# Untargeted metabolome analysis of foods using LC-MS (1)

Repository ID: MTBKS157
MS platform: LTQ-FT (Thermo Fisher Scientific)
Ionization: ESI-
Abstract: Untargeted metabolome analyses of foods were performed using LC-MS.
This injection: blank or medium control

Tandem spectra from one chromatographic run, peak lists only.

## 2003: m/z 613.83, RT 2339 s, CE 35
strong (>30%): 482.79 542.46 566.82 567.76 569.36 582.60 590.97 591.75 594.98
medium (5-30%): 426.63 524.60 530.28 546.83 584.99

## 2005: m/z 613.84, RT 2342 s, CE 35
strong (>30%): 500.40 524.15 566.79 577.01 591.10 604.74 613.93
medium (5-30%): 300.27 380.74 455.45 457.56 521.21 545.78 555.28 569.92 572.89 587.02 592.91

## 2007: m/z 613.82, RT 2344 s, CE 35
strong (>30%): 545.70 554.47 567.02 568.95 581.33 590.76 594.99 595.99
medium (5-30%): 437.51 453.56 528.49 546.42 568.03 570.45 592.21 604.34

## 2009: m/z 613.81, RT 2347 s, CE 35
strong (>30%): 436.88 512.15 520.24 524.94 548.77 560.32 569.76 584.23 586.24 595.64 604.66
medium (5-30%): 524.12 525.86 539.39 567.29 568.00 581.21 594.13

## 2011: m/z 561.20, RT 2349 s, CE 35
strong (>30%): 435.28 473.08 514.87 520.74 537.94 543.02 543.72
medium (5-30%): 297.04 303.10 347.08 417.12 432.19 455.33 470.80 492.87 518.45 526.01 551.89

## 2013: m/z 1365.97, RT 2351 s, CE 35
strong (>30%): 1205.77 1336.51

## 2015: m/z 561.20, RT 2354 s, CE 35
strong (>30%): 496.84 515.21 516.81 526.77 530.48 538.07 542.92 552.28
medium (5-30%): 425.20 473.09 494.17 507.72 516.11 520.45 543.87 546.38 551.52 561.50

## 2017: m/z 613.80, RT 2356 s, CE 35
strong (>30%): 465.95 468.17 472.93 488.48 499.50 510.86 521.99 523.88 530.54 533.67 559.33 567.87 568.94 570.82 577.92 594.99 595.79 604.25

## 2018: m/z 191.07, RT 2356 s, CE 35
strong (>30%): 173.05
medium (5-30%): 146.92

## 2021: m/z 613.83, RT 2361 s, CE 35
strong (>30%): 545.90 567.81 590.80 595.07 595.83 596.72
medium (5-30%): 370.71 449.89 517.13 521.22 524.03 538.77 545.13 557.87 560.54 563.10 569.71 604.36

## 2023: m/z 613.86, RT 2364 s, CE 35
strong (>30%): 538.56 541.89 595.52 604.34
medium (5-30%): 243.06 342.27 517.01 522.06 523.41 526.05 545.30 557.00 567.99 568.88 569.75 579.75 596.57

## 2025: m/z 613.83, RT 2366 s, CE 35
strong (>30%): 363.31 420.09 476.87 499.08 517.57 567.09 567.78 570.13 576.66 579.67 595.59
medium (5-30%): 526.14 526.80 557.94 574.16 592.35 597.86 611.88
